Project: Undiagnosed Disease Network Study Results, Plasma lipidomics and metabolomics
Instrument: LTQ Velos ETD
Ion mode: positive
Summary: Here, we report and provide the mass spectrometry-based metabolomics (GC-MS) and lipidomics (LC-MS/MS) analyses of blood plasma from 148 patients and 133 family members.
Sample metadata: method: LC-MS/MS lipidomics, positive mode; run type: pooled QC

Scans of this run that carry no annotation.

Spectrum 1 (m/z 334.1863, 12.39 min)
strong (>30%): 97.1165 101.0664 316.3011 317.2775
medium (5-30%): 113.1368 149.1336 157.1286 167.0968 171.1922 185.1399 187.1263 204.2329 215.2567 246.2341 249.2491 271.0746 274.2574 276.2842 283.2673 288.1486 292.3584 299.1860

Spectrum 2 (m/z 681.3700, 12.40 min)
strong (>30%): 551.2874 621.4249 622.4167 623.4966 663.3547 672.9316
medium (5-30%): 262.3189 363.2642 365.2048 379.3487 435.3567 437.2626 451.3182 493.2610 495.3933 500.5276 501.6764 509.3322 567.4244 593.4304 607.3881 664.4836

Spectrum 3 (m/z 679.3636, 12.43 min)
strong (>30%): 619.3033 661.5966 662.4882
medium (5-30%): 347.3016 381.0227 393.2650 405.4102 419.1989 421.3377 435.2237 461.3338 493.3591 517.4783 525.2567 549.3589 565.2547 591.4468 621.5024 623.4291 635.4342 643.4570 670.5313

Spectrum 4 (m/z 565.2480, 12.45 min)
strong (>30%): 509.2052
medium (5-30%): 271.2219 335.1615 505.3326 546.5691 547.4306 548.4093
weak (<5%): 215.1566 279.2161 453.1660 507.2667

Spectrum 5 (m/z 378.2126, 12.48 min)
strong (>30%): 97.0853 141.1007 157.0790 248.1113 360.3058 361.1723
medium (5-30%): 113.1469 115.1332 123.0811 125.0816 139.1438 151.1659 159.0809 169.0993 193.1311 213.2393 231.2398 287.2658 290.1986 318.2293 343.2081 359.6627

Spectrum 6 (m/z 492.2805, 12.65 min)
strong (>30%): 362.1955 432.3470 457.3310 474.4311 475.3800
medium (5-30%): 113.0411 123.1117 125.1416 141.0701 157.0441 171.2135 248.2781 287.2032 404.3401 415.3207 434.3609 447.4165 448.3887 456.4834 473.5265 483.4444 484.1479

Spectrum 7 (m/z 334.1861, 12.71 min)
strong (>30%): 97.0379 113.0967 114.9980 169.0951 316.2744 317.1837
medium (5-30%): 99.0793 109.1307 123.1010 149.0935 153.1842 155.1611 157.1297 171.1324 204.2008 215.1951 257.1672 259.0827 274.1705 292.0196 298.1630 299.2215

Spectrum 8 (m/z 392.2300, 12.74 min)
strong (>30%): 113.1167 149.0276 150.1146 167.2012 279.2281 280.2505 374.3662 375.2893
medium (5-30%): 97.1298 99.1356 111.0672 123.1332 153.1778 157.0884 168.2048 185.2365 261.2960 262.2106 278.3096 293.0971 347.3133 357.2609

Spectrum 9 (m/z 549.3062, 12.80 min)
strong (>30%): 419.2205 489.2660 531.4333 532.2916 540.7962
medium (5-30%): 289.1957 305.2117 347.2372 361.2780 447.3397 449.2714 461.2100 473.3424 475.3184 487.4180 491.2775 503.4037 505.1503 513.4144 514.3637 530.5769 541.5296

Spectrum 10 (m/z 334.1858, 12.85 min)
strong (>30%): 316.2603 317.2405
medium (5-30%): 97.1240 101.0364 109.0621 113.0513 115.1002 122.9565 149.1182 157.0999 167.0755 169.0333 171.0928 185.1723 187.0838 204.2126 215.0646 243.1952 288.2350 298.2537 299.1389 315.3723

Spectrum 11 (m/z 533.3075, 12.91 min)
strong (>30%): 403.2199 473.2701 515.4255 516.3351 524.7877
medium (5-30%): 343.3482 401.2577 417.4196 419.1507 433.3657 445.2349 457.2113 459.2226 471.3208 474.1341 475.1960 489.1613 497.3622 498.3984 514.7149 521.7826 527.5339

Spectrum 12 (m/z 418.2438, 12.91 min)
strong (>30%): 360.8392
medium (5-30%): 149.0234 335.8316 346.9232
weak (<5%): 95.9183 109.1002 129.9595 141.8279 142.9973 359.1783 379.0328 401.2268

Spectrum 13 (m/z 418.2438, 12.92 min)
strong (>30%): 127.0901 275.1786 293.2188 359.1156 401.2505 402.2803
medium (5-30%): 123.0781 141.1686 149.1533 261.1496 277.1623 279.3325 303.2827 331.2052 361.1164 363.1953 373.3180 375.3464 383.4064 384.2316
weak (<5%): 289.2217 377.3498

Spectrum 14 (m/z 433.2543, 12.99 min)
strong (>30%): 415.2177 416.2792
medium (5-30%): 141.1664 275.1912 279.2028 289.1386 293.2645 303.1536 313.3255 319.0302 320.8735 323.0535 345.2022 359.1835 373.1597 375.3206 387.3157 389.3210 391.1180 397.3071 398.1931
weak (<5%): 210.9888

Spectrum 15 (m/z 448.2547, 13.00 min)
strong (>30%): 413.2885 430.3328 431.2449
medium (5-30%): 101.1224 115.1294 123.1437 124.9170 141.1191 157.1265 169.0936 204.1855 289.2627 290.2150 318.2352 371.3173 381.4113 388.3740 390.3403 403.3351 411.6577 429.3422 439.6935

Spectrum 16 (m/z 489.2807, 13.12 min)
strong (>30%): 471.4134 472.3016 480.8604
medium (5-30%): 171.1593 283.2429 317.2348 329.2894 335.2090 359.2916 377.2153 401.2391 412.4654 415.2205 427.2584 429.3134 431.3422 433.3716 443.4046 445.4077 453.4023 454.3590 470.6568

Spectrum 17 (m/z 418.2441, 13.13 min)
strong (>30%): 127.1349 275.0398 293.1620 401.2789 402.3318
medium (5-30%): 99.1263 113.1132 149.0903 289.1400 331.3132 345.2130 359.2470 361.0818 363.2507 373.3386 375.2124 383.3076
weak (<5%): 255.2057 261.2147 377.2750 384.2785 391.3639

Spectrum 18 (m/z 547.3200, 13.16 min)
strong (>30%): 529.4732 530.3608
medium (5-30%): 269.0803 341.1550 361.1767 362.2668 373.2929 392.4372 415.2346 417.2531 459.3670 471.3273 473.2817 487.1896 489.3602 501.4979 503.4495 511.5425 512.3885 528.4429 538.0922 538.9698

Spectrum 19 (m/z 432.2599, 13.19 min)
strong (>30%): 415.2990 416.2601
medium (5-30%): 123.1289 127.1228 141.1037 275.1338 288.9557 319.0655 323.0210 373.1902 375.2497 387.3281 397.3369 398.3107
weak (<5%): 293.0973 303.3120 321.0259 345.1236 356.2239 359.4295 371.3016 382.3116

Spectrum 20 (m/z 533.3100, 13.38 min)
strong (>30%): 473.4261 515.4346 516.3282 524.7669
medium (5-30%): 229.1623 255.0696 343.2523 347.2818 391.3796 403.3373 419.2181 445.3678 459.2864 471.4368 474.7292 475.3911 487.4892 489.3825 497.3541 498.3839 525.5905 527.4938

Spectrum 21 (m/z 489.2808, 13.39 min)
strong (>30%): 377.2015 471.3362 472.2074 480.7444
medium (5-30%): 255.1290 283.2387 317.1890 335.2648 359.2961 401.2855 415.2007 426.3385 429.2282 431.3569 433.2300 443.3515 445.3430 447.1696 453.1791 454.3394 470.4579 481.3634

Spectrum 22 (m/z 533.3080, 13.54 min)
strong (>30%): 515.3369 524.7911
medium (5-30%): 211.1560 301.1342 327.3198 343.2123 403.3372 415.8085 419.3979 431.2878 433.3557 445.3701 457.3186 459.3491 473.4154 475.2790 487.5117 497.4137 498.3116 516.2607 521.8813 525.4745

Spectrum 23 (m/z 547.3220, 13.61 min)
strong (>30%): 529.4346 530.3113
medium (5-30%): 343.2403 415.2018 417.2306 435.2927 447.3679 459.2828 470.2980 471.5172 473.3371 485.2070 487.2442 489.2590 501.4560 503.2348 505.3340 511.6560 512.4356 528.5186
weak (<5%): 433.3683 538.4426

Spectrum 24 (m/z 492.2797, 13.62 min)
strong (>30%): 270.2253 362.2226 474.4336 475.2389
medium (5-30%): 111.1383 113.1121 115.1340 123.1186 139.0961 141.1772 155.0728 157.0494 248.1802 361.3620 404.3494 425.2630 432.2729 447.4279 455.4620 456.3430 457.2840 473.3716

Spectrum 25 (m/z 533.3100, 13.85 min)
strong (>30%): 473.2333 515.3134 516.3651 524.8575
medium (5-30%): 123.0959 255.1790 333.2639 343.2350 401.2706 403.3443 419.2226 445.2445 456.3496 457.2755 474.1452 475.2358 487.4640 489.0451 497.4305 498.3689 525.5322
weak (<5%): 431.4809

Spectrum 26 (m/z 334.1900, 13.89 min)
strong (>30%): 97.0710 316.2299 317.2036
medium (5-30%): 99.1093 101.1064 109.0185 111.1276 115.1305 123.1501 127.1265 131.0351 145.0853 149.0856 155.1968 157.1376 167.0983 169.1046 171.1155 267.1936 274.1056 298.0935 299.1752

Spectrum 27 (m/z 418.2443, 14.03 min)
strong (>30%): 127.1703 275.1372 401.2635
medium (5-30%): 113.1285 149.0746 261.1907 289.1939 293.2768 307.3077 331.3353 359.2375 361.2126 363.2115 383.2042 402.3047
weak (<5%): 279.2626 337.3189 342.3490 373.2460 375.3500 377.2629 410.9438

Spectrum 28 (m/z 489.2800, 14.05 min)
strong (>30%): 471.2578 472.2784 480.7183
medium (5-30%): 123.1315 229.1351 317.2468 327.3125 328.3192 357.2206 359.2015 377.1221 385.3239 401.2783 415.2718 429.2247 431.3180 433.3293 445.0254 447.3480 453.3578 454.3016 481.3951

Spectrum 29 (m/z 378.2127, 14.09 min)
strong (>30%): 97.0794 99.1299 113.0565 123.0682 157.1143 248.2046 318.2861 360.2293 361.2113
medium (5-30%): 85.0817 101.0951 109.1331 111.1480 141.0883 159.1768 169.1858 171.1924 191.1705 319.3331 320.2522 342.2085 343.2424

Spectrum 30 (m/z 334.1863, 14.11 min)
strong (>30%): 101.0761 316.3279 317.2562
medium (5-30%): 97.0672 109.1407 111.1166 113.1503 115.1094 123.1619 139.1380 141.0884 149.0804 157.1107 167.1323 169.1637 171.2005 187.0860 204.1619 215.0787 274.2591 276.0680 299.2061

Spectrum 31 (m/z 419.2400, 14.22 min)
strong (>30%): 127.0636 275.1385 401.3009
medium (5-30%): 123.1284 148.9838 151.1609 261.1816 279.2572 289.2063 293.2361 331.2537 359.1512 361.2379 363.2154 373.3798 375.3973 402.2815
weak (<5%): 195.1237 305.2635 342.0738 355.3384 384.3635

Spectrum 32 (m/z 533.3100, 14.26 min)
strong (>30%): 473.2886 515.3983 516.2927 524.8261
medium (5-30%): 123.1583 255.1156 327.2151 343.1333 403.2294 433.1475 445.2695 457.4160 459.4192 475.3340 487.3369 489.1258 497.4293 498.2967 514.3368 521.9404 525.5345 527.7654

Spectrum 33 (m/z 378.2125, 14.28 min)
strong (>30%): 99.0651 101.1302 113.0869 115.0327 141.0597 157.1248 248.1903 318.3264 343.2707 360.2868 361.2623
medium (5-30%): 109.0750 137.1337 155.1410 159.1476 193.1403 231.0811 287.1204 290.3358 320.2806 342.3084 369.2031

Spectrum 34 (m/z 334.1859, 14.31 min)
strong (>30%): 316.2481 317.1347
medium (5-30%): 97.1180 99.0821 101.0862 109.0344 113.0742 115.1504 123.0991 127.0789 131.0565 149.1352 155.0392 157.1811 167.1532 169.1284 171.2178 187.2336 204.0095 257.1878 274.2713 299.2924

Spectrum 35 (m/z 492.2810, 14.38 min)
strong (>30%): 362.1723 473.4768 474.3814 475.2422
medium (5-30%): 111.0146 113.0818 115.1445 123.1080 137.1412 139.0054 157.1499 248.1947 270.1634 304.1623 404.4132 417.2295 432.2693 433.3245 434.3156 447.0717 456.3506 457.2383

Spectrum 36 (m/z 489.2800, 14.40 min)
strong (>30%): 328.3221 471.2961 472.2742 480.7560
medium (5-30%): 271.1819 317.1080 327.2669 357.2384 359.2969 375.1990 377.0961 389.2783 401.3315 413.3324 415.3173 429.2272 431.3322 443.4548 453.3391 454.3023
weak (<5%): 283.1251 335.1749

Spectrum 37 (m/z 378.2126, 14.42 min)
strong (>30%): 99.1016 113.0957 114.9914 123.1377 141.1155 157.1411 248.1340 318.3384 360.2443 361.2541
medium (5-30%): 98.0283 125.1655 139.1053 142.1492 155.0781 159.0012 179.1402 195.1411 317.7265 320.3872 343.2620 363.2921

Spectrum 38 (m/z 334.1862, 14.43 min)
strong (>30%): 101.0686 157.1664 169.1534 171.2066 316.2144 317.2526
medium (5-30%): 109.0763 111.1280 113.1299 115.1142 123.1556 125.1503 131.1051 141.1785 149.0706 155.1610 167.1321 204.2072 257.1636 274.2755 276.1825 288.3376

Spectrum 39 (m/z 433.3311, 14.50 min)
strong (>30%): 127.1123 141.1303 275.1627 289.1407 307.2302 415.3439 416.3095 433.3277
medium (5-30%): 149.0894 274.2173 293.1548 373.1487 414.6834
weak (<5%): 303.1835 321.0772 322.9241 345.2739 391.1566 397.3071 398.3525

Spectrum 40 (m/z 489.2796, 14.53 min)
strong (>30%): 471.2789 472.2635 480.7980
medium (5-30%): 269.0706 285.1342 317.1704 327.2861 328.2614 335.1861 349.3546 359.2579 377.2230 401.3106 415.2851 429.3044 431.2939 443.3471 445.3227 453.3842 454.3157 480.0002
weak (<5%): 444.2471

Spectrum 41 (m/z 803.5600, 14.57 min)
strong (>30%): 219.1620 220.1465 786.4892
medium (5-30%): 203.1261 221.1497 729.6953 730.5119 784.7994 785.4736 803.5718
weak (<5%): 204.1155 561.0577 562.1536 673.4428

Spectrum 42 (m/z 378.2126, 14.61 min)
strong (>30%): 97.1289 99.1063 101.1137 113.1065 115.1120 123.0900 157.1182 248.2711 360.3160 361.2122
medium (5-30%): 111.0537 121.1643 141.1333 142.1770 155.1560 195.1350 203.0375 231.0837 318.2293 336.3111 343.2317 363.1880

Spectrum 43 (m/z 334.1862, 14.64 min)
strong (>30%): 171.0096 316.1577 317.1195
medium (5-30%): 97.0799 99.1063 109.0712 111.0862 113.0667 115.1162 123.1052 141.1503 148.9720 157.1741 167.1255 169.0988 204.1331 215.1211 274.2380 276.2881 288.2526 299.2293 317.8550

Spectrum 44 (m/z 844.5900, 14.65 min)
strong (>30%): 714.3608 724.4912 784.7756 808.7194 826.6223 827.6884
medium (5-30%): 425.4342 502.3458 523.4454 614.5737 698.6772 728.5316 735.2033 759.2629 760.4667 770.4137 785.7186 786.5490 800.9022 809.6304 813.2143 825.5375

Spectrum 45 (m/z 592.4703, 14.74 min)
strong (>30%): 462.4039 557.3989 574.4662 575.3269 583.9317
medium (5-30%): 123.0109 157.1007 169.0778 404.3448 504.4712 507.3248 515.3688 530.4642 531.6422 532.3422 533.4392 534.3848 539.2441 541.4816 556.3475 573.5828 586.2293

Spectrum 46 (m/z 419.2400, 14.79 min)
strong (>30%): 127.0830 275.0841 401.2893
medium (5-30%): 71.0968 149.0636 261.1741 289.0923 291.1776 293.1655 331.2500 345.2900 359.2524 361.1940 363.2537 373.3354 375.2708 384.3088 402.2134
weak (<5%): 123.0943 137.0991 305.2206 410.4679

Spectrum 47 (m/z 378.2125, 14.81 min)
strong (>30%): 360.3005 361.1549 378.2112
medium (5-30%): 99.1022 101.0909 113.1035 115.0676 123.1156 141.1252 151.1138 155.1442 157.0759 165.0315 190.9738 231.0176 248.1451 318.0144 319.1991 327.1968 342.2719 343.2934 359.3866

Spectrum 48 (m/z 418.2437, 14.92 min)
strong (>30%): 127.0723 275.0757 401.2526 402.2802
medium (5-30%): 99.0740 123.1115 149.0552 261.1921 277.2365 293.2935 307.0858 319.2310 331.3600 359.1597 361.1333 363.2693 373.3425 375.3366 377.2321 383.4743 391.3320
weak (<5%): 357.1520

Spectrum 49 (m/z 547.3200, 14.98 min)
strong (>30%): 529.4770 530.3561
medium (5-30%): 229.1937 347.2120 363.2872 403.1776 416.2793 417.2776 443.3712 459.3637 473.3711 485.4842 487.1649 489.2738 501.3774 503.2776 511.4598 512.3891 515.2918 528.6602 538.3948
weak (<5%): 291.2683

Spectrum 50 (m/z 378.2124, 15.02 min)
strong (>30%): 97.1173 99.0804 111.0726 115.1285 157.1133 360.2268 361.2279
medium (5-30%): 113.1055 123.1354 137.0288 139.0966 141.0568 142.1046 155.1378 171.1756 195.1245 231.1913 248.1222 290.2196 318.2214 343.1917 370.0086

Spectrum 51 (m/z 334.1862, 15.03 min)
strong (>30%): 101.0535 169.1625 171.0922 299.2266 316.2002 317.1926
medium (5-30%): 99.0575 109.1360 111.1101 125.0880 131.1018 141.0805 149.1672 153.1199 157.1088 167.1490 204.1781 215.1300 227.2428 241.2246 260.2152 274.2216

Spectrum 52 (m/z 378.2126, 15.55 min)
strong (>30%): 99.1033 113.0208 115.0552 123.1441 157.1043 318.0556 360.1744 361.2432 369.2992
medium (5-30%): 95.0994 101.0543 109.0754 111.0855 135.1289 141.1883 142.0871 195.1187 248.2226 276.2563 320.3212 343.0816 369.9055

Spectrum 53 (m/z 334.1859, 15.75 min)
strong (>30%): 101.1187 169.1204 316.2418 317.1798
medium (5-30%): 93.0614 97.1029 115.1521 131.1124 137.1828 149.1096 157.1374 165.1141 167.0676 171.1286 181.0178 204.1980 215.2520 243.2877 247.2665 274.1815 276.1605 299.2102

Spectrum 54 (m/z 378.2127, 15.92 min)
strong (>30%): 97.0907 99.0950 101.0861 113.0577 115.0585 123.0647 157.0417 248.0835 360.3039 361.2730
medium (5-30%): 125.1249 139.1093 141.1460 142.1301 159.1734 195.2069 196.1638 318.0596 318.9806 320.3446 331.1676 343.2464

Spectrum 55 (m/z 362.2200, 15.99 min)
strong (>30%): 344.3075 345.1767
medium (5-30%): 101.1392 113.1492 123.1256 141.1424 157.0808 215.1513 232.2687 275.2700 285.1594 302.1038 311.1255 326.2047 327.1787
weak (<5%): 132.1012 165.0633 169.1580 217.2256 287.1841 303.1641 343.2481

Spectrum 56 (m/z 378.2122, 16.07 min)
strong (>30%): 97.0956 99.0015 113.1048 115.0734 157.1630 360.3165 361.2453
medium (5-30%): 101.0739 123.1256 139.1401 141.1674 142.1683 153.1506 159.1781 231.2188 248.1115 318.2930 320.3774 342.3830 343.2456 349.3978 358.2803

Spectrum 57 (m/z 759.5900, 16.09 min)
strong (>30%): 184.0734
medium (5-30%): 99.0675 120.0028 123.0418 137.0574 185.0764 219.0294 221.0848 269.8805 281.0499 512.0933 512.5233
weak (<5%): 190.0035

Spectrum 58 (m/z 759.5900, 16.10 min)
strong (>30%): 503.1981 504.1152 574.4927 629.3337 699.4552 700.5422 701.5329 741.5104 742.3979
medium (5-30%): 184.0343 281.1320 429.1429 430.1772 487.3070 572.7853 618.6671 619.5496 671.5928 683.3372 685.4398 724.5530 750.7087

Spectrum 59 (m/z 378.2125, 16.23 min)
strong (>30%): 99.1130 115.0505 157.1731 248.2027 360.2840 361.3195
medium (5-30%): 95.1323 97.1145 113.1092 130.9814 139.1277 141.1363 151.0014 171.1429 227.2504 257.2070 295.2522 318.1981 320.1358 333.3693 341.8099 343.1774

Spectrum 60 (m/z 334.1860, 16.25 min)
strong (>30%): 101.1099 169.1115 316.3049 317.2230
medium (5-30%): 109.1503 113.1286 123.1115 167.0938 171.1572 183.1845 190.1876 204.2300 243.2725 257.1142 271.1221 274.1634 283.2412 290.2896 291.3148 292.3085 299.1663 306.2853

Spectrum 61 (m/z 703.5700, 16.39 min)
strong (>30%): 184.1046
medium (5-30%): 185.0480 186.0399 684.6468 685.7143

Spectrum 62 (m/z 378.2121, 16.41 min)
strong (>30%): 97.1250 101.0948 113.1375 115.0705 123.0279 248.1844 360.3293 361.2040
medium (5-30%): 95.1061 139.1075 141.1352 153.0942 155.1882 157.1930 227.1656 231.2035 318.3135 332.3721 342.3446 343.2806 359.6813 368.9897

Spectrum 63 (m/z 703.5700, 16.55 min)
strong (>30%): 184.1077
medium (5-30%): 185.0402 186.0517 685.6477
weak (<5%): 684.6266
